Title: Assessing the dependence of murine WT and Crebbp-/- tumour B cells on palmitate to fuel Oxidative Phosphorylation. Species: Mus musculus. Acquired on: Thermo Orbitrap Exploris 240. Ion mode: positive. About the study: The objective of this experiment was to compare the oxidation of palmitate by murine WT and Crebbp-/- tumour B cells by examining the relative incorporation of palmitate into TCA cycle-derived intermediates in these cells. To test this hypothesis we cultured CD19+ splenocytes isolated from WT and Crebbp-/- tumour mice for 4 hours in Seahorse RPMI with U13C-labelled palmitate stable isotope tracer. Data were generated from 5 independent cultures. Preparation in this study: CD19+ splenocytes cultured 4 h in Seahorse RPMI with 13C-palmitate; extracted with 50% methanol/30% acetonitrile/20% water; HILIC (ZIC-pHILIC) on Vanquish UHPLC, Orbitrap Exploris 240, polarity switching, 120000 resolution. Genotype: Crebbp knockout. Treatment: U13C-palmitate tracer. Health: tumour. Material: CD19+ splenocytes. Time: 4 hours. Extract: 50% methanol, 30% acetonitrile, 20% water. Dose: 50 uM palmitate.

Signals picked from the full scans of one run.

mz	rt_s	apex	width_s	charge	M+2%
174.001	1089	6.1e4	140	-	-
100.078	1089	5.7e4	8	-	-
119.040	1090	9.8e4	183	-	-
212.089	1094	5.0e5	25	-	-
112.087	1095	1.1e6	10	-	-
95.061	1095	7.6e5	19	-	-
94.065	1096	7.0e4	52	-	-
85.076	1096	5.8e4	13	-	-
212.052	1098	7.8e4	19	-	-
212.090	1100	3.9e5	8	-	-
374.903	1100	6.2e4	43	-	-
194.085	1101	1.1e6	17	-	-
212.110	1101	9.2e4	28	-	-
155.982	1102	6.8e4	131	-	-
139.018	1103	2.7e5	19	-	-
97.991	1104	5.3e5	11	-	-
212.089	1104	4.8e5	19	-	-
102.055	1105	3.7e5	8	-	-
212.053	1108	6.8e4	24	-	-
197.009	1109	6.1e4	67	-	-
82.014	1110	5.4e4	85	-	-
175.133	1110	5.3e4	11	-	-
95.061	1111	6.3e5	19	-	-
118.086	1111	4.5e5	10	-	-
194.085	1115	9.9e5	12	-	-
212.107	1116	8.4e4	14	-	-
102.055	1117	4.0e5	10	1	-
140.997	1117	6.0e4	51	-	-
162.929	1118	1.4e5	11	-	-
97.992	1119	4.8e5	6	-	-
124.041	1120	6.2e4	32	-	-
212.089	1121	3.5e5	27	-	-
195.974	1121	6.7e4	134	-	-
100.074	1121	5.4e4	29	-	-
212.090	1123	3.0e5	22	-	-
100.078	1123	5.4e4	4	-	-
118.086	1124	3.6e5	9	-	-
139.018	1125	2.6e5	22	-	-
95.061	1129	4.6e5	7	-	-
102.055	1129	4.0e5	12	1	-
123.040	1131	3.9e5	125	-	-
97.991	1132	5.2e5	23	-	-
102.055	1132	3.8e5	4	-	-
98.071	1132	1.4e5	4	-	-
103.087	1132	5.3e4	4	-	-
102.055	1136	3.9e5	5	-	-
304.937	1136	6.0e4	176	-	-
175.133	1137	5.5e4	42	-	-
280.121	1139	1.6e5	23	-	-
462.147	1139	8.7e4	94	-	-
171.959	1139	6.4e4	98	-	-
139.018	1141	2.7e5	14	1	-
96.957	1141	1.8e5	66	-	-
102.055	1143	3.4e5	12	-	-
291.069	1143	2.1e5	145	-	-
162.929	1143	1.4e5	30	-	-
161.107	1144	6.3e5	4	-	-
198.120	1145	5.6e4	11	-	-
511.733	1146	2.1e5	12	2	-
274.057	1146	1.2e5	185	-	-
227.139	1146	6.1e4	7	-	-
227.128	1146	5.4e4	6	-	-
118.086	1147	3.9e5	34	-	-
215.094	1147	1.9e5	21	-	-
212.084	1147	1.2e5	13	-	-
343.165	1147	7.8e4	6	-	-
212.108	1147	7.8e4	13	-	-
250.042	1147	6.1e4	47	-	-
257.153	1147	5.4e4	7	-	-
397.184	1148	2.2e5	11	-	-
212.053	1148	6.3e4	9	-	-
85.076	1148	5.5e4	11	-	-
407.191	1148	5.2e4	9	-	-
194.085	1149	1.0e6	30	-	-
250.051	1149	8.1e5	20	1	-
315.159	1149	1.3e5	14	-	-
275.091	1149	1.3e5	158	-	-
339.621	1149	1.0e5	30	-	-
656.253	1149	9.2e4	13	-	-
461.130	1149	5.5e4	21	-	-
445.165	1150	1.0e6	20	1	12
356.006	1150	1.2e5	31	-	-
222.149	1150	9.5e4	17	-	-
424.186	1150	5.6e4	10	-	-
502.728	1151	1.5e5	10	-	-
461.139	1151	9.3e4	14	-	-
125.071	1151	5.8e4	20	-	-
365.207	1152	6.5e5	21	1	-
328.202	1152	2.2e5	19	-	-
290.035	1152	2.2e5	187	-	-
421.174	1152	2.1e5	21	-	-
526.432	1152	1.5e5	20	-	-
424.363	1152	1.3e5	20	-	-
364.342	1152	1.2e5	15	-	-
267.232	1152	9.8e4	17	-	-
300.290	1152	9.6e4	16	-	-
151.123	1152	9.5e4	21	-	-
423.249	1152	9.0e4	19	-	-
311.164	1152	8.5e4	19	-	-
512.416	1152	8.4e4	17	-	-
152.047	1152	8.2e4	16	-	-
304.248	1152	7.9e4	15	-	-
600.469	1152	6.9e4	21	-	-
295.263	1152	6.3e4	16	-	-
318.170	1152	6.2e4	13	-	-
339.264	1152	6.2e4	13	-	-
100.074	1152	6.1e4	29	-	-
333.300	1152	6.1e4	11	-	-
129.066	1152	5.9e4	31	-	-
257.211	1152	5.7e4	22	-	-
244.227	1152	5.6e4	19	-	-
287.222	1152	5.4e4	5	-	-
205.086	1152	5.3e4	17	-	-
238.180	1152	5.3e4	9	-	-
389.112	1152	5.2e4	18	-	-
327.008	1153	7.4e5	15	1	92
353.207	1153	4.0e5	17	1	-
279.159	1153	3.6e5	16	1	-
336.326	1153	3.3e5	15	1	-
406.222	1153	2.9e5	14	1	-
316.285	1153	2.8e5	16	1	-
370.234	1153	2.7e5	17	1	-
163.075	1153	2.7e5	17	-	-
394.353	1153	2.6e5	16	1	-
331.002	1153	2.6e5	15	-	-
208.170	1153	2.4e5	16	-	-
220.133	1153	2.3e5	13	-	-
438.379	1153	2.3e5	21	1	-
211.169	1153	2.3e5	13	-	-
350.327	1153	2.2e5	16	-	-
255.232	1153	2.0e5	16	-	-
331.202	1153	2.0e5	20	-	-
482.405	1153	2.0e5	18	1	-
352.321	1153	1.7e5	14	-	-
298.274	1153	1.6e5	15	-	-
297.242	1153	1.5e5	15	-	-
278.212	1153	1.5e5	15	-	-
342.218	1153	1.5e5	20	1	-
452.395	1153	1.4e5	16	-	-
149.023	1153	1.4e5	15	-	-
570.458	1153	1.4e5	20	1	-
283.263	1153	1.4e5	16	-	-
199.169	1153	1.3e5	18	-	-
496.421	1153	1.3e5	17	-	-
213.185	1153	1.2e5	17	-	-
255.195	1153	1.2e5	16	-	-
297.279	1153	1.1e5	10	-	-
286.274	1153	1.1e5	14	-	-
428.276	1153	1.1e5	15	-	-
286.238	1153	1.1e5	8	-	-
380.337	1153	1.1e5	16	-	-
388.212	1153	1.0e5	21	-	-
209.154	1153	1.0e5	12	-	-
311.294	1153	9.9e4	12	-	-
616.288	1153	9.8e4	16	-	-
234.185	1153	9.8e4	16	-	-
230.118	1153	9.7e4	15	-	-
288.253	1153	9.6e4	8	-	-
225.185	1153	9.0e4	16	-	-
289.274	1153	8.9e4	17	-	-
281.248	1153	8.4e4	17	-	-
330.264	1153	8.2e4	15	-	-
308.197	1153	8.1e4	23	-	-
283.165	1153	7.9e4	17	-	-
253.216	1153	7.6e4	21	-	-
290.269	1153	7.6e4	10	-	-
311.258	1153	7.5e4	14	-	-
294.206	1153	7.1e4	10	-	-
265.216	1153	7.1e4	18	-	-
317.186	1153	7.1e4	17	-	-
251.201	1153	7.0e4	22	-	-
421.233	1153	6.9e4	22	-	-
279.232	1153	6.3e4	21	-	-
482.363	1153	6.2e4	14	-	-
285.242	1153	6.1e4	17	-	-
258.206	1153	5.9e4	21	-	-
251.000	1153	5.8e4	8	-	-
428.205	1153	5.8e4	17	-	-
275.258	1153	5.7e4	13	-	-
584.473	1153	5.5e4	21	-	-
362.023	1153	5.2e4	20	-	-
610.184	1154	6.0e5	22	1	32
269.248	1154	2.7e5	15	-	-
343.154	1154	2.5e5	17	1	-
332.149	1154	2.4e5	14	1	-
680.481	1154	2.2e5	14	1	-
312.326	1154	2.2e5	19	1	-
372.347	1154	2.1e5	11	1	-
315.123	1154	2.0e5	18	-	-
250.178	1154	1.8e5	13	-	-
220.170	1154	1.8e5	18	-	-
227.200	1154	1.8e5	14	1	-
241.216	1154	1.7e5	16	-	-
214.180	1154	1.7e5	18	-	-
275.175	1154	1.6e5	15	-	-
149.060	1154	1.6e5	14	-	-
261.160	1154	1.5e5	21	-	-
329.211	1154	1.5e5	13	-	-
316.188	1154	1.4e5	13	-	-
236.201	1154	1.4e5	17	-	-
